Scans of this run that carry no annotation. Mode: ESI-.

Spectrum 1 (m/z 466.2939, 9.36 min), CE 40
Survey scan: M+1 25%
78.958 [12]
154.028 [4]
160.870 [2]
210.056 [9]
241.222 [7]
255.205 [4]
255.233 [100]
300.974 [5]
337.684 [2]
338.193 [4]
466.300 [43]

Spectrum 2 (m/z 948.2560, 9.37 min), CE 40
102.093 [5]
166.905 [7]
176.071 [5]
213.853 [100]
255.236 [13]
300.985 [23]
304.114 [6]

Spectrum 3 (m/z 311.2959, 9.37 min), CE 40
78.958 [3]
118.965 [9]
146.960 [54]
149.096 [8]
174.930 [3]
174.956 [100]
174.978 [5]
183.014 [2]
186.941 [2]
214.238 [9]
242.946 [7]
242.968 [3]
300.991 [2]
311.300 [16]

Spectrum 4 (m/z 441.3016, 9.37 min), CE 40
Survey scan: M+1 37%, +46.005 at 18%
96.960 [8]
107.050 [8]
109.065 [74]
122.884 [5]
137.061 [5]
146.962 [23]
174.958 [35]
180.923 [6]
213.842 [48]
213.868 [40]
236.948 [27]
266.991 [6]
287.240 [29]
300.986 [25]
304.919 [30]
397.317 [15]
415.329 [6]
441.303 [100]

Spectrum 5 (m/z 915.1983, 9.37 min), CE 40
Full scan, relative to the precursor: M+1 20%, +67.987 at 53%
184.852 [6]
213.854 [100]
301.001 [23]
470.989 [6]
531.019 [6]
750.573 [6]
873.267 [6]

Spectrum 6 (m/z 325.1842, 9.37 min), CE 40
60.999 [2]
142.024 [2]
183.012 [34]
184.021 [4]
184.834 [2]
186.235 [2]
228.994 [2]
264.992 [5]
285.000 [4]
300.974 [7]
301.015 [5]
304.990 [4]
325.184 [100]

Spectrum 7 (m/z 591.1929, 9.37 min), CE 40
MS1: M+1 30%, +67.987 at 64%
78.958 [45]
112.984 [54]
114.990 [19]
152.995 [100]
174.979 [16]
180.974 [9]
186.941 [13]
220.986 [26]
242.969 [10]
248.964 [13]
250.967 [15]
279.236 [12]
280.269 [9]
300.982 [58]
310.956 [12]
328.966 [12]
347.224 [8]
455.223 [16]

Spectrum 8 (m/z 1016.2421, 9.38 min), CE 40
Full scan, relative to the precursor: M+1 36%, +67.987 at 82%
138.043 [12]
170.134 [14]
231.746 [12]
237.784 [11]
300.981 [100]
301.022 [29]
346.078 [12]
424.868 [15]
710.295 [23]
710.437 [20]

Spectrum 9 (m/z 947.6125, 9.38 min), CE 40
87.008 [10]
215.975 [100]
222.751 [12]
243.113 [10]
255.236 [20]
300.984 [26]
315.310 [13]
433.852 [10]
467.404 [12]
548.138 [10]
650.257 [11]
911.828 [12]

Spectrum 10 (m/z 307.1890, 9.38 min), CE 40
102.956 [100]
112.984 [13]
170.946 [8]
190.993 [3]
211.790 [2]
215.931 [3]
215.969 [7]
218.989 [3]
238.933 [5]
238.996 [3]
239.202 [43]
240.992 [2]
247.003 [4]
266.991 [9]
286.996 [4]
300.984 [3]
307.191 [23]

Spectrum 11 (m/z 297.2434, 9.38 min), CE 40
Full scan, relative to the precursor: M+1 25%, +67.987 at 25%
57.034 [2]
59.013 [46]
61.966 [1]
70.956 [1]
92.927 [1]
132.981 [2]
149.009 [7]
160.977 [5]
183.014 [2]
190.995 [1]
225.222 [6]
228.967 [2]
228.993 [4]
248.999 [1]
256.988 [3]
264.988 [4]
276.993 [2]
297.243 [100]

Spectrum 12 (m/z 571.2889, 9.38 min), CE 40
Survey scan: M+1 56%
78.958 [29]
96.969 [6]
152.995 [46]
176.110 [5]
215.055 [21]
215.082 [30]
223.002 [5]
241.015 [15]
255.233 [49]
301.001 [13]
315.053 [8]
571.288 [100]

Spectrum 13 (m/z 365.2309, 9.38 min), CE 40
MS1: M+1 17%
59.013 [45]
127.001 [5]
132.981 [12]
160.975 [22]
217.898 [17]
217.924 [11]
225.225 [7]
228.965 [10]
276.227 [4]
278.991 [5]
297.244 [100]
300.981 [6]
324.993 [6]
340.871 [5]
365.230 [52]

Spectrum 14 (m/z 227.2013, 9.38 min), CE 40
70.998 [4]
78.958 [7]
86.993 [8]
92.995 [5]
102.988 [12]
114.987 [17]
130.982 [73]
140.996 [4]
142.991 [12]
152.995 [17]
158.978 [92]
162.998 [10]
178.994 [7]
187.001 [4]
206.989 [9]
207.008 [5]
210.976 [4]
227.201 [100]

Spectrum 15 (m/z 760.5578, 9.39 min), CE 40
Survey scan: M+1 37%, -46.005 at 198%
147.822 [17]
191.183 [16]
198.867 [16]
300.964 [28]
301.007 [100]
424.874 [20]
709.996 [46]

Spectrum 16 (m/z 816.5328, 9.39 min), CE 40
59.041 [14]
124.924 [16]
279.238 [18]
300.970 [100]
301.014 [86]
714.224 [43]

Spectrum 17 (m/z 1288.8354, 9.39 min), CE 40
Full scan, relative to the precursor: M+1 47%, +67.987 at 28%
179.950 [26]
279.233 [72]
300.966 [100]
301.026 [85]
301.089 [23]
414.966 [24]
507.275 [78]
714.221 [33]
1033.324 [28]

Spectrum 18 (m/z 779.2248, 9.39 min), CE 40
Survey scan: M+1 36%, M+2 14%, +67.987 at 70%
153.805 [8]
214.929 [26]
214.954 [100]
279.237 [17]
300.972 [20]
599.637 [11]

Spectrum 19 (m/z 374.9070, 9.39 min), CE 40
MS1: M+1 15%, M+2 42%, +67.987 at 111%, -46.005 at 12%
90.985 [4]
102.956 [100]
104.868 [4]
112.984 [20]
165.997 [4]
170.945 [9]
238.931 [20]
239.207 [4]
301.002 [33]
307.190 [7]
314.990 [10]
334.991 [4]
355.003 [7]
359.014 [8]

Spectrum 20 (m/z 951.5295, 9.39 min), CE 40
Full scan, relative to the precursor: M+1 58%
221.120 [12]
227.904 [10]
300.989 [100]
375.882 [13]
382.844 [11]
710.332 [24]

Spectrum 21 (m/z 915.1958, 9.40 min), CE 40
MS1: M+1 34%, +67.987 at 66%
67.797 [5]
107.453 [4]
111.793 [4]
213.362 [9]
213.383 [100]
233.092 [5]
243.678 [5]
300.981 [22]
341.602 [5]
829.779 [5]

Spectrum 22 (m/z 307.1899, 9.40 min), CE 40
102.956 [100]
112.984 [14]
170.931 [2]
170.943 [8]
215.946 [8]
215.989 [3]
216.990 [2]
238.933 [5]
238.996 [3]
239.201 [39]
266.991 [6]
286.996 [4]
301.000 [2]
307.190 [23]

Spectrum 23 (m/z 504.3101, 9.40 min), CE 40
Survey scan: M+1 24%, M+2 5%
78.958 [14]
152.995 [3]
168.042 [3]
224.069 [8]
242.080 [2]
279.233 [100]
300.989 [3]
504.310 [58]

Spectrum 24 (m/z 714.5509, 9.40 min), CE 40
59.013 [4]
78.958 [8]
140.011 [5]
196.039 [3]
255.233 [44]
279.184 [2]
279.201 [3]
279.233 [100]
300.973 [3]
452.285 [4]
534.497 [2]

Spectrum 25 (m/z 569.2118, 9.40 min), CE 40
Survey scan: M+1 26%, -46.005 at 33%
78.958 [45]
152.995 [100]
160.978 [12]
220.985 [9]
300.984 [24]
365.231 [7]
433.237 [38]
455.223 [14]
501.232 [11]

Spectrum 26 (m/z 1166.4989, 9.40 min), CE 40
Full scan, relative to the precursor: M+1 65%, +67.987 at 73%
112.986 [9]
153.913 [6]
170.141 [6]
214.014 [8]
214.039 [100]
217.094 [6]
244.228 [7]
300.996 [28]
531.470 [7]
572.258 [8]
599.708 [6]

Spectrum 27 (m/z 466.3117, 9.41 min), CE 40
78.958 [12]
154.028 [4]
210.054 [10]
241.220 [2]
255.205 [3]
255.233 [100]
256.236 [10]
300.965 [5]
301.009 [8]

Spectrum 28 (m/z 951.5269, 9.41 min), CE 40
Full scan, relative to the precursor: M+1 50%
300.949 [42]
301.006 [100]
448.777 [30]
549.797 [28]
576.400 [28]

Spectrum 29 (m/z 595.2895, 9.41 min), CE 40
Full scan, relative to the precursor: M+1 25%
78.959 [26]
96.969 [11]
100.863 [7]
151.858 [7]
152.995 [36]
218.040 [37]
241.016 [21]
279.233 [43]
301.003 [11]
595.290 [100]

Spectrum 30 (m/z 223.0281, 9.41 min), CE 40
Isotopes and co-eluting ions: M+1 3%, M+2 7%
74.990 [9]
92.995 [1]
93.001 [2]
112.986 [1]
116.996 [1]
149.009 [8]
150.989 [1]
154.995 [1]
182.989 [1]
202.996 [2]
206.997 [4]
223.028 [100]

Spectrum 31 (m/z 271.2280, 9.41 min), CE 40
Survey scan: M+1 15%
52.913 [1]
147.007 [2]
183.009 [1]
202.994 [3]
204.992 [4]
223.001 [2]
223.209 [3]
225.222 [53]
230.988 [3]
231.011 [3]
241.762 [1]
250.997 [3]
253.219 [1]
271.228 [100]

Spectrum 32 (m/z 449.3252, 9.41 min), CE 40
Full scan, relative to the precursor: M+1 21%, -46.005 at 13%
56.009 [4]
146.962 [5]
151.127 [4]
174.958 [12]
176.962 [4]
227.005 [4]
244.949 [5]
301.001 [17]
335.333 [27]
381.338 [100]
449.322 [33]

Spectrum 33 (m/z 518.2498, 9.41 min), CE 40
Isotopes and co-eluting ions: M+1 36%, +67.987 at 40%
62.069 [5]
64.902 [5]
78.958 [50]
125.902 [5]
152.995 [89]
192.989 [7]
241.039 [6]
253.975 [6]
255.237 [9]
262.012 [11]
281.252 [6]
282.255 [8]
300.976 [32]
301.018 [10]
431.225 [10]
469.491 [7]
479.565 [5]
518.250 [100]

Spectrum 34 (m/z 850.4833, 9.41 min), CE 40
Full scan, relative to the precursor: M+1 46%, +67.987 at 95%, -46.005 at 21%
90.930 [14]
169.031 [15]
300.979 [100]
452.024 [15]
481.296 [14]
710.606 [29]

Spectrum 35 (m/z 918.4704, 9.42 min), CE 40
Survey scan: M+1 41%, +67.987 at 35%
100.452 [9]
110.209 [8]
110.393 [9]
210.550 [10]
213.705 [100]
213.731 [69]
300.970 [16]
301.010 [27]

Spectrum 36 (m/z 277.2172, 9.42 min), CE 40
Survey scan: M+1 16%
121.030 [1]
146.083 [4]
147.082 [3]
188.998 [2]
191.073 [1]
192.991 [4]
216.991 [2]
228.992 [2]
233.191 [7]
236.998 [1]
256.986 [3]
277.221 [100]

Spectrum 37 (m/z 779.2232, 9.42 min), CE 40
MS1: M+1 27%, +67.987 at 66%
159.053 [19]
300.996 [100]
483.996 [20]
716.981 [19]

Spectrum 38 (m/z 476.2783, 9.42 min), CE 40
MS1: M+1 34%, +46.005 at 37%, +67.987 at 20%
78.958 [52]
96.969 [11]
132.824 [7]
152.996 [15]
171.007 [16]
279.233 [49]
301.003 [47]
476.278 [100]

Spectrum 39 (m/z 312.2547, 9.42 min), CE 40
70.989 [4]
74.024 [84]
146.963 [14]
147.965 [11]
149.098 [9]
174.010 [4]
174.955 [21]
175.959 [30]
251.999 [4]
268.270 [5]
300.993 [15]
312.259 [100]

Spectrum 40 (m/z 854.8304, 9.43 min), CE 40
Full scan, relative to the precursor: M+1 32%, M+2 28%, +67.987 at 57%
194.022 [24]
195.863 [23]
273.780 [30]
300.946 [25]
301.001 [100]
461.962 [27]

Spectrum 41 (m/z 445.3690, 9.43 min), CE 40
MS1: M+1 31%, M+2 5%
81.033 [20]
123.044 [72]
445.369 [100]

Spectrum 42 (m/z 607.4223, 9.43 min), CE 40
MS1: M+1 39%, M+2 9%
145.887 [10]
152.915 [14]
157.120 [11]
196.788 [11]
253.874 [12]
301.002 [100]
453.281 [12]

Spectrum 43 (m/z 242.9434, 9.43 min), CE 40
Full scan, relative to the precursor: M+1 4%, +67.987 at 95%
118.965 [14]
146.960 [72]
160.976 [2]
174.955 [100]

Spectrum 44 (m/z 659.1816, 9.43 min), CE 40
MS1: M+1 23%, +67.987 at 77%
78.958 [19]
152.997 [27]
258.279 [10]
279.236 [22]
300.987 [100]
637.784 [10]

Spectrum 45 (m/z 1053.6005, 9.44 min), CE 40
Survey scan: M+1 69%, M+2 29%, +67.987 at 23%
300.939 [27]
300.993 [100]
301.052 [23]
489.096 [24]
551.247 [24]
711.994 [33]
847.594 [21]

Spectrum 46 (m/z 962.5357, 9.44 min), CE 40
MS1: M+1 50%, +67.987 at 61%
77.005 [49]
112.985 [100]
164.008 [51]
190.864 [61]
297.885 [59]
301.007 [83]
323.943 [53]
380.825 [54]
682.733 [55]
785.840 [53]
864.703 [58]
922.477 [71]

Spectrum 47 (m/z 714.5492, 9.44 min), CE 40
78.958 [9]
140.011 [5]
196.038 [3]
214.040 [7]
255.233 [42]
279.185 [3]
279.201 [4]
279.233 [100]
300.987 [2]
452.279 [3]

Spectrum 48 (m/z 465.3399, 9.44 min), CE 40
52.033 [3]
74.024 [3]
163.061 [5]
203.082 [3]
248.998 [3]
255.233 [43]
297.685 [2]
300.980 [22]
301.022 [6]
318.247 [2]
323.167 [3]
329.318 [2]
337.185 [13]
351.203 [4]
421.409 [6]
465.341 [100]

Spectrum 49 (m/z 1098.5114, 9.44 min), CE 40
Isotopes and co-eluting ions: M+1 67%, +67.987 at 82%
100.858 [13]
112.985 [28]
136.916 [14]
300.972 [100]
301.017 [56]
638.947 [14]
712.421 [49]
712.548 [16]

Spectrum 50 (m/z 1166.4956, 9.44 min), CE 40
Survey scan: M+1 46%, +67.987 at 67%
80.976 [31]
112.985 [39]
194.226 [32]
283.966 [37]
301.005 [100]
589.596 [41]
906.521 [38]

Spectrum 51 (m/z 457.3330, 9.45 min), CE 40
62.050 [20]
213.840 [21]
214.007 [24]
214.077 [100]
214.117 [90]
214.154 [29]
300.976 [41]
406.293 [23]
413.311 [21]
421.318 [69]
431.397 [19]
439.330 [25]
452.741 [23]

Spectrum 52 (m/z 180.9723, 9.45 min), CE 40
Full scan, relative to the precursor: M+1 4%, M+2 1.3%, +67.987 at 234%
112.985 [100]

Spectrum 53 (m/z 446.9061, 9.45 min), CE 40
81.033 [34]
82.037 [7]
123.044 [100]
124.047 [33]
146.960 [22]
174.955 [50]
215.959 [3]
215.986 [4]
242.943 [24]
310.928 [4]

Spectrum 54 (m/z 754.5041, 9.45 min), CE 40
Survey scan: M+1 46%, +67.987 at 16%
152.997 [44]
161.002 [38]
164.934 [36]
178.823 [36]
279.236 [89]
295.230 [100]
300.984 [96]
437.811 [46]
739.088 [46]
754.508 [56]

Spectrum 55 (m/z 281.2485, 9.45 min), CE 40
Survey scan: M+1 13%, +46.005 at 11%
54.027 [2]
174.197 [2]
194.989 [2]
197.005 [2]
203.031 [2]
216.888 [2]
232.985 [3]
240.988 [9]
259.927 [2]
261.000 [6]
281.248 [100]

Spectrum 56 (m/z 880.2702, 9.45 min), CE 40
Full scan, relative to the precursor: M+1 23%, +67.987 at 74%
61.002 [15]
121.039 [16]
189.200 [15]
300.963 [33]
301.006 [100]
710.087 [37]
829.529 [17]

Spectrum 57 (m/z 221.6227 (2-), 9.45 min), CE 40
55.479 [12]
59.013 [12]
62.477 [32]
89.184 [13]
93.839 [11]
137.003 [17]
152.997 [13]
153.019 [12]
154.992 [100]
171.580 [13]
173.003 [21]
180.993 [22]
181.316 [13]
190.999 [17]
201.000 [44]
206.024 [20]
250.589 [14]
301.005 [57]

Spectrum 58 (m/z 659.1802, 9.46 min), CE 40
78.958 [53]
127.845 [53]
152.997 [100]
221.933 [62]
251.963 [68]
255.249 [59]
279.236 [79]
299.198 [65]
300.970 [96]
301.022 [71]
332.841 [63]
591.196 [79]

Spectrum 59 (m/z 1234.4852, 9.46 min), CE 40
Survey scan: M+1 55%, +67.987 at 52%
112.984 [25]
161.151 [18]
300.990 [100]
303.889 [17]
356.670 [17]
637.289 [18]
711.049 [25]
816.374 [17]
1040.778 [17]

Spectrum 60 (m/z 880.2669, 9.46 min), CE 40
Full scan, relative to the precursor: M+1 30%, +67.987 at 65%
115.070 [15]
300.962 [22]
301.004 [100]
379.308 [13]
710.656 [27]
810.988 [13]

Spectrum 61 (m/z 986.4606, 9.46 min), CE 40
248.738 [20]
279.234 [100]
280.240 [19]
300.969 [52]
301.010 [59]
372.181 [18]
711.223 [28]

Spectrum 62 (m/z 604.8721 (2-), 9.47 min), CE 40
86.326 [36]
135.080 [53]
221.648 [94]
221.669 [57]
300.945 [43]
301.005 [100]
719.590 [42]
978.892 [38]
1019.965 [36]

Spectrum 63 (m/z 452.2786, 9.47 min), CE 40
78.958 [15]
112.985 [48]
140.012 [4]
152.997 [3]
171.008 [3]
180.975 [11]
196.040 [11]
217.789 [2]
217.959 [8]
217.986 [11]
248.960 [17]
255.206 [5]
255.233 [100]
300.982 [5]
351.147 [3]
418.135 [2]
452.279 [55]

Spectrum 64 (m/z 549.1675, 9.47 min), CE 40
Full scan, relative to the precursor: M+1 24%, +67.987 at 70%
55.903 [2]
82.044 [2]
112.984 [100]
120.998 [2]
180.972 [12]
213.909 [14]
213.935 [28]
248.964 [7]
256.242 [3]
277.217 [44]
300.968 [5]
301.010 [6]
345.205 [73]
413.199 [10]
481.322 [4]
485.367 [3]

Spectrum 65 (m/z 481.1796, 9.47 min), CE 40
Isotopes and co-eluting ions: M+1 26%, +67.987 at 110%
56.970 [2]
74.041 [2]
78.959 [9]
112.985 [88]
115.960 [3]
180.974 [5]
255.233 [51]
256.236 [100]
259.088 [3]
277.217 [61]
300.968 [6]
301.006 [6]
345.205 [85]
372.105 [3]
434.703 [3]

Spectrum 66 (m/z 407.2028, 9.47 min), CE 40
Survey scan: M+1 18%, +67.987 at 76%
112.985 [7]
118.965 [12]
146.961 [5]
160.976 [14]
225.222 [42]
256.893 [3]
271.228 [100]
276.752 [3]
277.222 [7]
300.971 [6]
301.011 [8]
339.216 [68]
339.296 [8]
359.160 [11]
361.276 [6]
367.001 [3]
367.845 [3]
379.183 [5]

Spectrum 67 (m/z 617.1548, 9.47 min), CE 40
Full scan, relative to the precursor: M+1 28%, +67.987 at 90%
108.072 [17]
112.985 [100]
277.220 [37]
300.978 [96]
345.210 [56]
460.847 [19]

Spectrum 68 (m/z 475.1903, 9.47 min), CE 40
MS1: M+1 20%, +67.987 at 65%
112.985 [6]
118.966 [7]
146.962 [12]
174.955 [21]
225.222 [46]
239.774 [3]
271.228 [100]
300.974 [17]
301.016 [8]
317.855 [4]
339.215 [78]
361.853 [3]
407.175 [65]

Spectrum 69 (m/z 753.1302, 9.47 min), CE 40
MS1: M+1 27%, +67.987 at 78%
84.904 [48]
112.986 [75]
259.910 [49]
300.964 [91]
301.007 [100]
314.159 [63]
326.290 [48]
733.041 [53]

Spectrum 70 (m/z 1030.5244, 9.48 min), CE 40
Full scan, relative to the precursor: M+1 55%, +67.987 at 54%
89.933 [8]
199.245 [10]
215.094 [100]
300.976 [13]
301.013 [20]
818.227 [10]

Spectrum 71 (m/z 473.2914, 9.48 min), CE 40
95.088 [6]
133.030 [21]
134.037 [8]
154.134 [7]
160.018 [23]
175.040 [54]
297.251 [7]
300.975 [10]
333.035 [7]
458.348 [10]
473.297 [100]

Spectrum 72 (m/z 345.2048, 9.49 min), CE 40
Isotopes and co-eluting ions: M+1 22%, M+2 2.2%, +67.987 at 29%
277.217 [100]
345.205 [57]

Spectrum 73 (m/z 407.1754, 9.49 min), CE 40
118.965 [5]
146.962 [2]
160.976 [8]
225.222 [16]
271.228 [35]
277.222 [3]
285.105 [2]
300.970 [3]
301.013 [3]
329.149 [2]
339.216 [25]
339.296 [2]
359.114 [1]
359.152 [4]
361.176 [2]
361.278 [3]
379.188 [3]
407.176 [100]

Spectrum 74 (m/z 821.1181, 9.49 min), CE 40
64.080 [21]
112.985 [32]
198.787 [21]
277.221 [25]
279.236 [55]
300.983 [100]
434.874 [27]
447.853 [22]
535.544 [20]
746.479 [21]

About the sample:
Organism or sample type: Triticum aestivum
MS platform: Thermo Q Exactive HF-X Orbitrap
Study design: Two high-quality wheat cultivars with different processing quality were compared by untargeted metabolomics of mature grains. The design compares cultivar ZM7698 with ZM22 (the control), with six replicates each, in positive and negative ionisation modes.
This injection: extract: 80% methanol; material: grain; method: negative polarity, C18; strain: Zhengmai 7698; cultivar: ZM7698
Title: Comparative untargeted metabolomics analysis the wheat grains in cultivars zhengmai 7698 and zhoumai 22
